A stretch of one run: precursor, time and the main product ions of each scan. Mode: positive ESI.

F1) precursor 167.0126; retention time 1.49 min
{"Mz": [84.9602, 102.9707, 107.0859, 109.0648, 115.9699, 116.9662, 121.1014, 125.9863, 138.9858, 141.9863, 143.9659, 143.9752, 149.0231, 149.0958],
 "int": [100, 7, 5, 2, 9, 5, 3, 7, 7, 2, 5, 15, 13, 3]}

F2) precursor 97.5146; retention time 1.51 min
{"Mz": [86.0071, 88.9529, 90.9480, 95.0125],
 "int": [100, 14, 25, 3]}

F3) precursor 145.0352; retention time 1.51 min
{"Mz": [84.9601, 97.0080, 98.9871, 103.9559, 104.0089, 116.9662, 121.9663, 122.0194],
 "int": [6, 5, 1, 13, 5, 3, 62, 100]}

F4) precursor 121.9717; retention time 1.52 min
{"Mz": [80.9456, 98.9560, 116.9664],
 "int": [91, 24, 100]}

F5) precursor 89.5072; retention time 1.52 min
{"Mz": [87.0045, 87.5059],
 "int": [100, 3]}

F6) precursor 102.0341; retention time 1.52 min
{"Mz": [84.0530, 88.0236, 91.0017, 97.0080, 99.0067],
 "int": [8, 65, 8, 100, 6]}

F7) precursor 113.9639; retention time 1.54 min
{"Mz": [86.0606, 90.9482, 91.0577, 96.0811, 108.9585, 113.9639],
 "int": [2, 100, 6, 3, 7, 54]}

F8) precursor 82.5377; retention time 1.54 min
{"Mz": [80.0350],
 "int": [100]}

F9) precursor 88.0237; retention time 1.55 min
{"Mz": [86.0073, 88.0225],
 "int": [100, 91]}

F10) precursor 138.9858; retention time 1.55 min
{"Mz": [83.0498, 93.0704, 97.9597, 113.9639, 114.9712, 115.9702, 116.9722, 121.0284, 121.1013, 138.9858],
 "int": [3, 2, 15, 2, 3, 100, 8, 11, 2, 79]}

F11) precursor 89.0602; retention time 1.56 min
{"Mz": [87.0045],
 "int": [100]}

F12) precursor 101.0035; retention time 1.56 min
{"Mz": [82.0113, 82.9424, 83.0497, 83.0863, 84.0894, 89.0023, 90.0010, 98.0073, 99.0063],
 "int": [3, 12, 100, 3, 3, 45, 5, 17, 3]}

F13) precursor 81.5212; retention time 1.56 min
{"Mz": [80.9455, 81.0176, 81.0453, 81.0535, 81.0705],
 "int": [5, 84, 7, 22, 100]}

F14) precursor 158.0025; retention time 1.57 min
{"Mz": [84.9602, 97.0080, 102.0917, 106.9922, 111.9687, 125.0026, 129.9788, 139.9814, 158.0027],
 "int": [1, 28, 5, 86, 9, 100, 2, 2, 4]}

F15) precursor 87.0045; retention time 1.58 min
{"Mz": [87.0046, 87.0445, 87.0922],
 "int": [100, 61, 11]}

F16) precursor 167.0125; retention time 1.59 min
{"Mz": [84.9602, 93.0704, 95.0857, 102.9706, 107.0859, 115.9704, 118.9633, 121.1016, 125.9864, 138.9858, 143.9659, 143.9753, 149.0233, 149.1325],
 "int": [100, 2, 2, 10, 5, 13, 2, 3, 11, 7, 7, 17, 13, 2]}

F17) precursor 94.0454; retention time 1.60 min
{"Mz": [82.0144, 91.4820],
 "int": [100, 10]}

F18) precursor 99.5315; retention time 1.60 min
{"Mz": [80.9456, 81.0704, 81.9456, 83.0861, 84.9465, 86.0041, 87.0043, 88.0047, 97.0099],
 "int": [30, 24, 3, 5, 1, 2, 8, 100, 40]}

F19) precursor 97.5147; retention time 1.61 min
{"Mz": [86.0070, 88.9531, 90.9481, 95.0123],
 "int": [100, 5, 29, 4]}

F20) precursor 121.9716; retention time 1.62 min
{"Mz": [80.9456, 98.9559, 116.9663],
 "int": [98, 25, 100]}

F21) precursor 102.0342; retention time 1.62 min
{"Mz": [84.0530, 85.0289, 88.0236, 90.0012, 91.0014, 97.0080, 100.0063],
 "int": [10, 10, 43, 14, 9, 100, 6]}

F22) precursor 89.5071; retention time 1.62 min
{"Mz": [87.0045, 87.5057],
 "int": [100, 2]}

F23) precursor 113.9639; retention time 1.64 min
{"Mz": [90.9481, 91.0578, 96.0812, 108.9585, 113.9639],
 "int": [100, 6, 3, 6, 62]}

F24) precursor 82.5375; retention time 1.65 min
{"Mz": [80.0350],
 "int": [100]}

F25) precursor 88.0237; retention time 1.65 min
{"Mz": [86.0074, 88.0222],
 "int": [97, 100]}

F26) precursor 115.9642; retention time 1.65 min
{"Mz": [84.1009, 84.9607, 88.0763, 90.9482, 92.9486, 93.0370, 97.9596, 115.9632],
 "int": [4, 6, 12, 10, 53, 100, 7, 44]}

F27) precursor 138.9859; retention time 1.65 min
{"Mz": [83.0498, 93.0702, 95.0498, 95.0859, 97.9597, 113.9640, 114.9710, 115.9702, 116.9720, 121.0286, 121.1011, 138.9858],
 "int": [2, 3, 1, 2, 13, 2, 4, 100, 6, 13, 2, 71]}

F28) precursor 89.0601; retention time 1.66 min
{"Mz": [87.0045],
 "int": [100]}

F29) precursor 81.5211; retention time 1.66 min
{"Mz": [81.0176, 81.0452, 81.0535, 81.0704],
 "int": [89, 9, 20, 100]}

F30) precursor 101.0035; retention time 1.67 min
{"Mz": [82.9425, 83.0497, 84.0894, 88.1066, 89.0025, 90.0010, 98.0078],
 "int": [12, 100, 3, 2, 43, 3, 20]}

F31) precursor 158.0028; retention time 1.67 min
{"Mz": [84.9599, 97.0080, 102.0919, 106.9922, 111.9686, 113.9639, 125.0026, 129.9794, 139.9636, 158.0029],
 "int": [1, 25, 7, 99, 7, 2, 100, 1, 1, 5]}

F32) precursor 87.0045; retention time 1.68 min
{"Mz": [85.0076, 87.0045],
 "int": [3, 100]}

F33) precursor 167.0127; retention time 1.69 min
{"Mz": [84.9602, 102.9706, 105.0339, 107.0857, 109.0647, 115.9700, 121.1012, 125.9864, 138.9859, 139.0757, 143.9659, 143.9754, 149.0233, 149.1328],
 "int": [100, 9, 2, 7, 2, 9, 2, 6, 7, 2, 6, 13, 15, 3]}

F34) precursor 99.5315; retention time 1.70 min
{"Mz": [80.9456, 81.0704, 81.9455, 83.0862, 86.0038, 87.0047, 88.0047, 90.9483, 97.0100],
 "int": [23, 23, 2, 5, 1, 8, 100, 2, 42]}

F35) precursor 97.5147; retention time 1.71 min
{"Mz": [86.0070, 88.9528, 90.9481, 95.0109],
 "int": [100, 7, 30, 3]}

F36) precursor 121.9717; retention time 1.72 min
{"Mz": [80.9456, 98.9559, 116.9663],
 "int": [98, 23, 100]}

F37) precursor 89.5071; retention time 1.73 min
{"Mz": [87.0045, 87.5059],
 "int": [100, 3]}

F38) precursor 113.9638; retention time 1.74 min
{"Mz": [86.0605, 90.9482, 91.0578, 96.0812, 108.9585, 113.9639],
 "int": [1, 100, 6, 3, 7, 56]}

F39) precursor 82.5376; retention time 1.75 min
{"Mz": [80.0351],
 "int": [100]}

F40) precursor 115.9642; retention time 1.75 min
{"Mz": [88.0761, 90.9481, 92.9484, 93.0370, 97.9595, 115.9632],
 "int": [9, 8, 41, 100, 5, 38]}

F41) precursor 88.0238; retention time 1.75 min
{"Mz": [86.0033, 86.0068, 88.0219],
 "int": [13, 85, 100]}

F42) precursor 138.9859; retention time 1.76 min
{"Mz": [83.0498, 93.0704, 97.9597, 113.9639, 114.9711, 115.9702, 116.9723, 121.0285, 121.1011, 138.9859],
 "int": [2, 3, 12, 2, 3, 100, 6, 13, 2, 72]}

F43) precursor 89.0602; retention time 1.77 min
{"Mz": [87.0045],
 "int": [100]}

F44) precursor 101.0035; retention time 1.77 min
{"Mz": [82.9425, 83.0497, 83.0860, 84.0891, 89.0025, 90.0013, 98.0078],
 "int": [16, 100, 3, 2, 51, 5, 18]}

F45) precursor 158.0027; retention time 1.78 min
{"Mz": [97.0080, 102.0917, 106.9922, 111.9685, 113.9637, 125.0026, 139.9624, 158.0026],
 "int": [25, 5, 87, 7, 1, 100, 1, 5]}

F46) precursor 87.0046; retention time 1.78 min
{"Mz": [87.0045, 87.0445, 87.0808, 87.0922],
 "int": [100, 63, 3, 11]}

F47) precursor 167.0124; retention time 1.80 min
{"Mz": [84.9602, 93.0703, 102.9705, 107.0859, 115.9704, 121.1011, 125.0963, 125.9863, 138.9858, 143.9650, 143.9670, 143.9748, 143.9972, 149.0234],
 "int": [100, 2, 10, 2, 9, 2, 2, 6, 6, 3, 2, 15, 2, 10]}

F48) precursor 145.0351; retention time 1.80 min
{"Mz": [84.9602, 85.0291, 97.0079, 98.9870, 103.9559, 104.0090, 115.9542, 116.9662, 121.9663, 122.0194],
 "int": [9, 1, 5, 1, 10, 4, 1, 3, 66, 100]}

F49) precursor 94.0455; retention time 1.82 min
{"Mz": [80.0349, 82.0144],
 "int": [16, 100]}

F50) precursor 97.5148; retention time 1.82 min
{"Mz": [86.0072, 88.9528, 90.9482],
 "int": [100, 12, 17]}

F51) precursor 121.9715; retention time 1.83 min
{"Mz": [80.9456, 98.9560, 116.9664],
 "int": [94, 24, 100]}

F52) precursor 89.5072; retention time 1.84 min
{"Mz": [87.0046, 87.5063],
 "int": [100, 3]}

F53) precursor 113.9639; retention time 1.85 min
{"Mz": [90.9482, 91.0579, 96.0811, 108.9587, 113.9639],
 "int": [100, 7, 4, 6, 57]}

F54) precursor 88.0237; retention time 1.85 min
{"Mz": [86.0076, 88.0220],
 "int": [100, 92]}

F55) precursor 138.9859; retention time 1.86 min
{"Mz": [83.0498, 93.0705, 95.0860, 97.9598, 113.9639, 114.9711, 115.9702, 116.9720, 121.0286, 121.1015, 138.9859],
 "int": [2, 3, 2, 14, 2, 4, 100, 5, 14, 2, 71]}

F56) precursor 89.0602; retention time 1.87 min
{"Mz": [87.0045],
 "int": [100]}

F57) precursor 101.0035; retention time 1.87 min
{"Mz": [80.9453, 82.9425, 83.0497, 83.0862, 89.0023, 90.0011, 98.0077],
 "int": [2, 13, 100, 4, 55, 15, 14]}

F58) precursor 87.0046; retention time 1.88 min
{"Mz": [85.0077, 87.0046],
 "int": [3, 100]}

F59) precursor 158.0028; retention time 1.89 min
{"Mz": [84.9603, 97.0080, 102.0917, 106.9922, 111.9687, 125.0026, 129.9787, 158.0035],
 "int": [1, 27, 5, 92, 6, 100, 1, 7]}

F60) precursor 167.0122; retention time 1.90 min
{"Mz": [84.9602, 97.0652, 102.9703, 107.0856, 115.9701, 120.9809, 125.9864, 138.9859, 143.9656, 143.9752, 143.9969, 149.0232, 149.0956, 149.1326],
 "int": [100, 2, 8, 4, 9, 2, 9, 7, 5, 15, 2, 13, 2, 2]}

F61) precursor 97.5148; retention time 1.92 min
{"Mz": [86.0070, 88.9529, 90.9482],
 "int": [100, 7, 16]}

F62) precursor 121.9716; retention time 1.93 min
{"Mz": [80.9456, 98.9559, 116.9664],
 "int": [97, 24, 100]}

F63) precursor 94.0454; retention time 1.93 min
{"Mz": [80.0350, 82.0143, 92.0000, 94.0416],
 "int": [11, 100, 8, 11]}

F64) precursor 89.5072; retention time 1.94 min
{"Mz": [87.0045, 87.5057],
 "int": [100, 2]}

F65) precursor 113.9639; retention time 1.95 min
{"Mz": [86.0605, 90.9481, 91.0578, 96.0811, 108.9584, 113.9639],
 "int": [1, 100, 6, 4, 6, 60]}

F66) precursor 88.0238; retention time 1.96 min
{"Mz": [85.0076, 85.9186, 86.0073, 88.0220],
 "int": [17, 10, 100, 71]}

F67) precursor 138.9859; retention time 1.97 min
{"Mz": [81.0705, 83.0498, 93.0704, 97.0652, 97.9597, 113.9638, 114.9708, 115.9702, 116.9723, 121.0285, 121.1012, 138.9859],
 "int": [2, 2, 3, 2, 11, 2, 3, 100, 7, 15, 3, 70]}

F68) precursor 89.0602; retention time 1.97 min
{"Mz": [86.0068, 87.0045],
 "int": [2, 100]}

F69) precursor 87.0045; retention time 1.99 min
{"Mz": [85.0077, 87.0045],
 "int": [3, 100]}

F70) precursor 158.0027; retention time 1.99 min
{"Mz": [97.0080, 102.0917, 106.9922, 111.9686, 125.0026, 139.9816, 158.0028],
 "int": [30, 6, 100, 6, 95, 1, 6]}

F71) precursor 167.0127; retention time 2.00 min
{"Mz": [84.9602, 102.9706, 107.0857, 109.0651, 115.9702, 121.1013, 125.9865, 138.9860, 143.9649, 143.9678, 143.9750, 143.9960, 149.0235, 149.0960],
 "int": [100, 7, 7, 2, 7, 3, 8, 5, 3, 3, 16, 3, 13, 2]}

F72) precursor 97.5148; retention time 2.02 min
{"Mz": [80.0137, 86.0072, 88.9529, 90.9483],
 "int": [12, 100, 13, 14]}

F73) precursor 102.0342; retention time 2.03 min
{"Mz": [84.0532, 85.0286, 88.0236, 90.0013, 91.0014, 97.0081, 99.0064],
 "int": [8, 6, 38, 28, 10, 100, 9]}

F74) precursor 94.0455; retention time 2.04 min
{"Mz": [80.0351, 82.0144, 94.0417],
 "int": [10, 100, 8]}

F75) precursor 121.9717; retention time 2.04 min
{"Mz": [80.9456, 88.0237, 98.9560, 116.9664, 118.9706],
 "int": [98, 2, 22, 100, 1]}

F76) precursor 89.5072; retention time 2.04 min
{"Mz": [87.0045, 87.5059],
 "int": [100, 2]}

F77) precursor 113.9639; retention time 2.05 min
{"Mz": [90.9482, 91.0577, 96.0814, 108.9586, 113.9639],
 "int": [100, 6, 5, 4, 66]}

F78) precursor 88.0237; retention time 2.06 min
{"Mz": [86.0073, 88.0221],
 "int": [100, 81]}

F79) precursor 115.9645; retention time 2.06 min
{"Mz": [84.9604, 88.0761, 90.9480, 92.9487, 93.0371, 98.0687, 115.9639],
 "int": [5, 21, 5, 47, 100, 9, 36]}

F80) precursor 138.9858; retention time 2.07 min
{"Mz": [93.0702, 95.0495, 95.0858, 97.0649, 97.9598, 113.9639, 114.9708, 115.9702, 116.9722, 121.0286, 121.1013, 138.9858],
 "int": [3, 1, 2, 2, 14, 2, 3, 100, 9, 15, 3, 77]}

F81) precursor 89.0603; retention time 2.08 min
{"Mz": [87.0046],
 "int": [100]}

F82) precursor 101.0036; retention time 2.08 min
{"Mz": [82.9424, 83.0497, 83.0858, 84.0893, 89.0024, 90.0011, 98.0080, 99.0384],
 "int": [12, 100, 4, 3, 44, 11, 19, 2]}

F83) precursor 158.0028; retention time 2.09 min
{"Mz": [84.9605, 97.0080, 102.0917, 106.9922, 111.9688, 125.0026, 158.0028],
 "int": [1, 27, 6, 83, 4, 100, 5]}

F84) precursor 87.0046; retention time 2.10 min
{"Mz": [86.5075, 87.0045, 87.0445, 87.0921],
 "int": [3, 100, 78, 6]}

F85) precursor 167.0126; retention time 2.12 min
{"Mz": [81.0704, 84.9602, 102.9706, 107.0857, 109.0649, 115.9700, 121.1012, 125.9861, 138.9857, 143.9648, 143.9677, 143.9754, 143.9970, 149.0232],
 "int": [2, 100, 7, 6, 2, 6, 5, 6, 6, 3, 3, 16, 2, 13]}

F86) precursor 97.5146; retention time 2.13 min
{"Mz": [86.0071, 88.9528, 90.9480, 95.0118],
 "int": [100, 12, 15, 4]}

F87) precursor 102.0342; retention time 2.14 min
{"Mz": [84.0528, 85.0289, 88.0236, 91.0014, 97.0079],
 "int": [13, 6, 49, 9, 100]}

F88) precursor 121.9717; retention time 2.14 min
{"Mz": [80.9456, 98.9560, 116.9664],
 "int": [94, 24, 100]}

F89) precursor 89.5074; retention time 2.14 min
{"Mz": [87.0045, 87.5061],
 "int": [100, 3]}

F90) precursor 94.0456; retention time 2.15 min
{"Mz": [80.0349, 80.9457, 82.0143, 83.0145, 92.0576],
 "int": [39, 6, 100, 6, 6]}

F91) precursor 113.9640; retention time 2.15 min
{"Mz": [90.9482, 91.0578, 96.0812, 97.0654, 108.9586, 113.9639],
 "int": [100, 7, 4, 2, 7, 50]}

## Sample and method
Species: Streptomyces albus
MS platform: Q Exactive
Study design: Streptomyces albus ATCC 21838 was grown on ISP2 agar and extracted with butanol and methanol to profile its metabolites.
Preparation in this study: Grown on ISP2 agar for 6 days; extracted with butanol or methanol; analysed on a Q Exactive.
This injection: strain: ATCC 21838; time: 6 days; medium: ISP2 agar
Data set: Streptomyces albus ATCC 21838
Repository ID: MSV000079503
